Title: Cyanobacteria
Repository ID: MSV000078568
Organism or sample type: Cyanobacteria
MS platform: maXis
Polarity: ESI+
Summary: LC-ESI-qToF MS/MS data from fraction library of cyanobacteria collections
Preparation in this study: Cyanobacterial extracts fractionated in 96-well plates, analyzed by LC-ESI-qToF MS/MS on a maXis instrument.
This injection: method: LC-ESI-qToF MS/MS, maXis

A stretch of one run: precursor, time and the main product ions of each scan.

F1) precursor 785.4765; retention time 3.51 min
[139.0923, 5]
[154.1208, 10]
[170.1137, 6]
[188.0502, 14]
[190.0420, 6]
[205.0764, 5]
[278.1758, 7]
[374.1810, 7]
[462.2789, 7]
[464.2311, 8]
[496.2550, 17]
[545.3267, 8]
[559.3285, 39]
[560.2264, 8]
[560.3323, 16]
[561.3232, 6]
[753.4361, 21]
[754.4317, 12]
[755.4360, 6]
[756.4343, 5]
[767.4463, 5]
[785.4648, 100]

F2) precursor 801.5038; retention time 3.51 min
[100.1099, 38]
[154.1214, 45]
[170.1153, 19]
[188.0520, 100]
[190.0544, 16]
[203.0655, 26]
[205.0792, 67]
[253.1877, 18]
[260.1575, 23]
[303.1112, 17]
[374.1863, 17]
[429.2066, 18]
[458.2035, 20]
[464.2400, 22]
[496.2563, 35]
[532.3153, 19]
[559.3250, 50]
[560.3336, 20]
[561.3317, 19]
[735.4147, 27]
[767.4557, 39]
[799.4805, 47]

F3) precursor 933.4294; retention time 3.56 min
[157.0827, 52]
[255.1310, 53]
[328.1837, 61]
[329.2051, 59]
[352.0246, 59]
[364.2128, 52]
[403.2000, 56]
[446.1052, 86]
[495.2458, 54]
[500.4328, 67]
[512.4052, 54]
[530.1469, 70]
[556.5516, 53]
[559.1520, 75]
[588.7316, 62]
[611.2874, 69]
[728.9382, 70]
[754.2825, 56]
[788.6778, 56]
[804.3631, 63]
[805.3701, 100]
[931.5081, 68]

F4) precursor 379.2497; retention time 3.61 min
[137.0577, 6]
[145.0611, 6]
[188.0512, 9]
[221.0772, 6]
[250.1398, 16]
[259.1152, 6]
[265.0881, 6]
[274.1918, 7]
[278.1425, 6]
[279.1129, 9]
[295.0731, 7]
[299.0949, 6]
[308.0580, 6]
[319.1520, 7]
[331.1872, 8]
[362.2089, 8]
[362.7074, 11]
[363.2130, 10]
[366.6747, 6]
[376.2133, 7]
[377.2312, 25]
[379.2449, 100]

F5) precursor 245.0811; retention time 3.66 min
[121.1014, 5]
[137.1299, 4]
[145.0587, 4]
[153.0305, 4]
[155.0884, 4]
[159.1249, 4]
[162.0456, 4]
[162.9387, 4]
[174.0597, 4]
[176.9020, 5]
[180.0636, 4]
[181.0568, 4]
[190.1389, 4]
[192.1256, 5]
[201.1626, 4]
[202.9535, 4]
[212.1445, 5]
[212.1720, 4]
[221.1556, 6]
[224.1239, 4]
[225.0448, 4]
[245.0777, 100]

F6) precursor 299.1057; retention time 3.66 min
[97.1038, 76]
[120.0513, 55]
[131.0830, 73]
[135.1142, 59]
[155.0488, 73]
[155.0859, 100]
[164.0814, 58]
[169.0959, 69]
[189.0837, 63]
[198.0777, 65]
[202.0273, 54]
[203.0612, 63]
[209.1330, 58]
[211.1412, 54]
[229.1243, 65]
[231.1235, 76]
[241.1488, 55]
[274.1109, 72]
[279.1959, 80]
[293.9492, 58]
[294.2427, 61]
[297.1825, 62]

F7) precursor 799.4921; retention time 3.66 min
[114.0899, 39]
[154.1196, 78]
[156.1070, 32]
[170.1167, 32]
[188.0494, 95]
[205.0782, 100]
[223.1439, 66]
[260.1671, 45]
[261.1637, 34]
[292.1836, 31]
[458.2018, 35]
[464.2335, 71]
[496.2635, 78]
[559.3327, 47]
[560.3415, 38]
[740.4509, 37]
[767.4439, 61]
[768.4506, 50]
[769.4606, 34]
[779.4151, 32]
[782.4921, 32]
[796.4213, 32]

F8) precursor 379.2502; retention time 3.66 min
[101.0040, 24]
[121.0959, 26]
[151.1087, 26]
[161.1297, 27]
[184.0678, 26]
[189.0947, 30]
[193.0802, 24]
[207.0887, 26]
[213.0950, 31]
[229.0764, 27]
[233.0305, 24]
[238.1136, 24]
[266.1520, 25]
[277.1380, 26]
[279.1151, 62]
[319.1260, 26]
[319.1542, 26]
[333.0551, 28]
[335.2083, 30]
[341.7747, 27]
[345.7158, 26]
[377.2263, 100]

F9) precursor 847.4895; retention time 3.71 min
[191.1419, 61]
[201.0835, 49]
[225.0395, 47]
[279.2091, 45]
[364.1709, 56]
[391.2086, 70]
[393.1676, 49]
[411.2126, 51]
[412.1414, 46]
[417.2769, 57]
[433.1184, 49]
[609.1292, 50]
[672.7378, 49]
[673.8585, 46]
[682.4002, 46]
[706.0298, 50]
[736.7886, 52]
[769.3566, 68]
[803.4518, 80]
[804.4435, 100]
[823.8282, 52]
[843.4221, 56]

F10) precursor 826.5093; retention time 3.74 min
[136.0945, 5]
[140.1034, 7]
[145.1112, 6]
[168.1006, 6]
[188.0522, 9]
[205.0778, 8]
[222.1257, 5]
[239.1729, 9]
[441.1118, 5]
[496.2620, 7]
[543.6573, 5]
[550.2792, 6]
[567.9105, 5]
[681.2562, 5]
[748.4057, 7]
[771.4164, 5]
[793.4619, 7]
[804.4454, 7]
[805.4571, 5]
[822.4623, 86]
[823.4620, 100]
[824.4633, 30]

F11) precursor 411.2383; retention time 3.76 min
[110.0966, 26]
[138.0903, 38]
[139.0945, 26]
[140.1070, 72]
[141.1254, 27]
[142.0835, 31]
[154.1226, 30]
[170.1148, 50]
[186.1437, 30]
[188.0497, 86]
[214.1411, 37]
[223.1385, 50]
[267.1692, 42]
[288.1729, 28]
[311.2107, 32]
[315.1794, 32]
[381.2171, 40]
[381.7394, 27]
[391.2352, 100]
[395.2052, 26]
[397.2313, 64]
[399.7698, 33]

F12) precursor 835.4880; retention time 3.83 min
[213.1531, 82]
[249.0791, 71]
[302.9994, 96]
[336.1425, 82]
[339.1599, 71]
[365.9165, 78]
[413.1888, 75]
[423.0213, 100]
[438.2744, 73]
[441.9321, 95]
[445.1052, 91]
[496.2562, 76]
[496.6864, 100]
[546.9534, 75]
[565.1871, 84]
[583.1429, 76]
[609.6123, 85]
[626.5699, 76]
[671.8040, 76]
[695.2194, 73]
[717.8410, 89]
[831.4384, 73]
